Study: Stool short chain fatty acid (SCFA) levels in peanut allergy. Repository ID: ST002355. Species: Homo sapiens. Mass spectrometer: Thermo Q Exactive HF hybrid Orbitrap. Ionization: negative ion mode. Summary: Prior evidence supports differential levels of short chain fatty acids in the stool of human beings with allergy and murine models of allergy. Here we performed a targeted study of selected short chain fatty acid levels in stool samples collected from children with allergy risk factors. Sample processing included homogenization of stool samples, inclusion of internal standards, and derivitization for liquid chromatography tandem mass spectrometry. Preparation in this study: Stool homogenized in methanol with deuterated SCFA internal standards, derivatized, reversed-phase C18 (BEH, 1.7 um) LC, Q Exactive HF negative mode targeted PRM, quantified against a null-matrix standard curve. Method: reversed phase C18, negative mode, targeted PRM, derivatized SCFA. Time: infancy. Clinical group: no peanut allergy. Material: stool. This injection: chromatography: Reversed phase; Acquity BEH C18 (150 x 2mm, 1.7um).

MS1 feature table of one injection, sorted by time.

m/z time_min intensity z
357.137 8.41 1.2e5 -
417.116 8.45 1.5e5 1
205.839 8.45 5.4e4 -
217.865 8.45 3.2e4 -
411.145 8.46 3.9e4 1
343.158 8.46 3.0e5 1
207.836 8.54 5.2e4 -
463.122 8.59 3.4e4 1
222.051 8.63 2.5e5 1
290.039 8.63 3.0e4 -
279.085 8.65 7.3e4 -
211.097 8.65 3.0e5 -
379.233 8.65 9.8e4 -
387.105 8.65 3.0e6 1
423.082 8.65 2.4e5 1
450.101 8.65 2.0e5 1
455.093 8.65 1.4e5 1
388.103 8.65 5.2e4 -
310.160 8.66 1.2e5 1
373.090 8.66 9.7e4 1
329.142 8.69 6.0e4 -
212.100 8.69 3.9e4 -
341.142 8.71 8.8e4 -
357.174 8.77 1.3e5 1
257.103 8.79 4.7e4 -
263.877 8.82 8.6e4 -
165.978 8.83 8.9e4 1
265.875 8.83 5.4e4 -
327.127 8.84 9.6e4 1
401.121 8.95 3.8e4 -
358.177 8.95 3.1e4 -
313.111 8.95 3.3e4 1
357.174 8.96 1.5e5 -
215.128 8.97 2.6e5 1
237.110 8.98 5.1e4 1
266.114 8.99 3.1e5 1
329.110 8.99 3.3e4 -
342.146 9.01 3.9e4 -
341.142 9.03 2.2e5 -
311.096 9.06 4.1e4 -
213.015 9.07 9.7e4 -
357.174 9.10 1.5e5 1
401.121 9.10 3.3e4 1
308.156 9.12 4.0e4 -
281.137 9.12 3.6e4 -
245.160 9.13 4.5e5 1
192.928 9.13 1.2e5 -
244.154 9.13 5.3e4 -
325.111 9.14 7.8e4 1
171.980 9.14 8.8e4 -
311.132 9.17 1.6e5 1
236.103 9.19 1.1e5 1
183.004 9.20 1.3e5 1
339.109 9.21 2.4e5 1
313.165 9.21 1.2e5 1
355.122 9.21 3.9e4 -
342.051 9.24 8.5e4 -
375.223 9.24 4.4e4 -
307.050 9.24 4.1e4 -
281.137 9.25 8.4e6 1
308.156 9.25 2.0e6 1
359.153 9.25 1.5e5 1
343.127 9.25 8.1e4 -
344.048 9.25 6.9e4 -
282.134 9.25 6.2e4 -
335.192 9.25 5.8e4 -
370.025 9.25 5.3e4 -
284.131 9.25 3.3e4 -
245.160 9.26 7.9e7 1
491.328 9.26 8.3e5 1
291.166 9.26 8.2e5 1
246.158 9.26 7.8e5 1
313.147 9.26 6.2e5 1
282.128 9.26 3.4e5 -
307.149 9.26 2.7e5 -
458.070 9.26 2.0e5 1
242.176 9.26 1.7e5 1
152.977 9.26 1.3e5 -
363.096 9.26 9.5e4 -
347.085 9.26 6.9e4 -
489.315 9.26 3.5e4 -
244.154 9.26 9.7e6 -
280.130 9.26 1.0e6 -
490.322 9.26 2.1e5 -
343.137 9.26 1.9e5 1
390.083 9.26 1.5e5 -
170.943 9.26 1.1e5 -
380.054 9.26 6.0e4 -
279.124 9.27 1.4e5 -
290.159 9.27 1.0e5 -
312.141 9.27 7.2e4 -
372.022 9.27 4.5e4 -
243.148 9.28 1.3e6 -
242.142 9.28 1.8e5 -
206.972 9.28 1.1e5 -
381.135 9.28 4.3e4 -
227.092 9.28 4.5e4 -
184.915 9.29 1.0e5 -
306.143 9.29 3.7e4 -
170.943 9.30 1.2e5 -
192.928 9.31 1.2e5 -
236.103 9.32 1.8e5 1
315.123 9.33 4.0e4 1
225.149 9.35 1.6e5 1
409.090 9.36 6.3e4 1
205.839 9.38 4.3e4 -
331.079 9.40 8.3e5 1
357.174 9.40 3.4e5 1
394.075 9.40 2.3e5 1
367.056 9.40 1.5e5 1
377.085 9.40 7.1e4 1
399.066 9.40 6.4e4 1
425.161 9.40 4.0e4 1
300.098 9.45 6.3e5 1
427.100 9.45 1.6e5 1
368.086 9.45 5.0e4 1
363.094 9.45 4.9e4 1
207.836 9.45 3.8e4 -
371.153 9.46 1.8e5 1
336.075 9.46 3.2e4 -
355.122 9.48 3.9e4 1
357.174 9.50 3.8e5 1
337.072 9.50 9.5e4 -
269.085 9.51 7.4e5 1
353.115 9.51 1.4e5 -
355.158 9.51 1.2e5 1
170.943 9.51 1.2e5 -
297.128 9.51 1.1e5 1
341.047 9.51 9.8e4 -
425.161 9.51 5.9e4 -
369.185 9.51 5.2e4 -
303.115 9.51 3.0e4 -
285.128 9.51 8.8e5 1
384.045 9.51 1.9e5 1
363.987 9.51 5.2e4 -
239.122 9.52 8.2e7 1
275.099 9.52 8.4e6 1
302.118 9.52 1.9e6 1
240.120 9.52 9.0e5 1
452.032 9.52 2.2e5 1
337.099 9.52 1.7e5 1
329.154 9.52 6.2e4 -
274.093 9.52 5.9e4 -
331.019 9.52 4.3e4 -
343.043 9.52 4.0e4 -
479.252 9.53 1.0e6 1
307.110 9.53 5.3e5 1
357.058 9.53 9.6e4 -
336.013 9.53 9.1e4 -
276.096 9.53 7.9e4 -
337.090 9.53 6.2e4 -
353.103 9.53 4.0e4 -
375.097 9.53 3.7e4 -
409.035 9.53 3.1e4 -
365.984 9.53 4.6e4 -
238.116 9.54 3.8e5 -
338.011 9.54 6.8e4 -
374.016 9.54 6.2e4 -
236.104 9.55 1.8e5 1
299.132 9.55 4.0e4 -
191.945 9.55 1.1e5 -
329.233 9.56 3.4e4 -
311.132 9.57 2.2e5 1
191.945 9.57 8.9e4 -
256.072 9.58 5.2e4 1
355.121 9.61 3.2e4 1
299.159 9.61 3.8e4 -
241.144 9.62 9.9e4 1
341.142 9.63 7.9e4 -
250.926 9.64 5.4e4 -
252.923 9.64 3.9e4 -
437.275 9.67 6.8e4 1
222.088 9.74 1.3e5 1
170.943 9.74 1.1e5 -
343.158 9.76 1.2e5 1
192.040 9.76 5.4e4 -
222.051 9.79 4.7e4 -
171.980 9.83 1.9e5 -
173.977 9.83 5.8e4 -
327.163 9.87 4.2e5 1
191.945 9.88 9.5e4 -
270.088 9.88 9.2e4 1
395.150 9.89 4.6e4 -
371.153 9.90 1.7e5 1
460.104 9.92 3.1e4 -
297.061 9.95 3.1e4 1
341.142 9.95 6.3e4 1
229.144 9.99 2.4e5 1
329.175 9.99 6.8e4 1
251.126 9.99 4.6e4 1
297.244 9.99 3.1e4 -
345.155 9.99 3.5e4 1
188.951 10.05 3.3e4 -
210.095 10.07 3.9e4 -
443.095 10.08 6.3e4 1
305.118 10.09 3.1e4 1
164.045 10.10 1.4e6 1
210.051 10.10 1.3e5 1
200.022 10.11 2.2e5 1
355.158 10.12 2.7e5 1
423.146 10.12 3.1e4 1
379.079 10.13 7.9e4 1
339.127 10.13 3.0e4 -
451.270 10.14 7.4e4 1
405.264 10.14 4.5e4 1
297.244 10.15 3.2e4 -
325.165 10.16 2.2e5 1
333.135 10.18 3.6e4 -
297.063 10.18 3.5e4 1
365.140 10.19 5.4e5 -
265.148 10.19 3.5e5 1
355.111 10.19 8.5e4 -
382.130 10.19 3.6e4 -
434.131 10.19 3.0e4 -
255.106 10.20 4.1e4 1
206.056 10.22 6.8e4 1
325.111 10.22 5.2e4 -
297.244 10.22 3.9e4 1
331.191 10.23 3.1e4 -
357.108 10.23 3.1e4 -
366.143 10.24 1.0e5 -
299.159 10.24 6.0e4 -
300.151 10.24 4.5e4 -
313.148 10.25 5.5e5 1
381.135 10.25 6.0e4 1
216.965 10.28 1.6e6 1
433.127 10.28 1.3e5 -
297.152 10.28 5.1e6 1
191.945 10.28 8.2e4 -
427.110 10.28 5.6e4 -
423.099 10.28 3.2e4 -
213.149 10.31 4.1e4 -
166.050 10.31 3.2e4 -
387.134 10.33 3.5e4 -
329.175 10.33 6.5e5 1
397.163 10.33 3.2e5 1
375.181 10.33 2.8e5 1
465.150 10.33 9.6e4 -
459.133 10.33 4.1e4 1
357.137 10.34 9.3e4 1
297.245 10.35 3.3e4 1
173.117 10.38 3.4e4 -
191.945 10.39 7.8e4 -
356.198 10.41 3.1e4 -
371.189 10.42 4.3e4 1
355.194 10.42 1.3e5 -
243.160 10.44 5.7e4 -
319.155 10.46 3.6e4 1
371.189 10.52 4.4e4 1
299.159 10.52 3.5e4 -
325.147 10.54 4.3e5 1
393.135 10.54 3.9e4 1
369.137 10.55 4.9e4 1
313.147 10.57 2.5e6 1
381.135 10.57 2.7e5 1
449.122 10.57 6.5e4 1
371.106 10.58 4.1e4 1
495.317 10.62 5.0e4 -
351.088 10.63 9.4e4 1
227.128 10.63 4.0e4 -
283.101 10.63 9.0e5 1
152.977 10.63 8.6e4 -
243.160 10.64 3.5e4 -
359.150 10.66 1.1e5 1
314.147 10.66 8.8e4 -
311.132 10.67 9.1e4 1
309.170 10.67 1.4e5 1
265.181 10.67 3.1e4 1
211.097 10.71 7.2e4 -
409.166 10.73 5.7e4 -
211.097 10.73 7.3e4 1
342.182 10.74 9.8e4 -
250.119 10.75 1.3e5 1
436.101 10.78 3.9e4 1
199.076 10.79 6.1e4 1
216.965 10.79 1.2e5 1
357.174 10.81 1.2e5 -
236.067 10.85 2.0e6 1
272.044 10.85 2.7e5 1
299.063 10.85 2.2e5 1
192.928 10.85 1.4e5 -
187.133 10.86 4.7e4 -
285.207 10.86 3.4e4 -
193.086 10.86 3.5e4 -
345.170 10.91 1.8e5 -
413.158 10.91 6.2e4 1
391.176 10.92 1.1e5 1
243.160 10.92 2.4e5 1
346.174 10.92 4.3e4 -
265.142 10.93 5.7e4 1
325.079 10.93 3.2e4 1
297.243 10.94 3.3e4 -
447.134 10.95 6.5e4 -
269.052 10.97 3.7e4 -
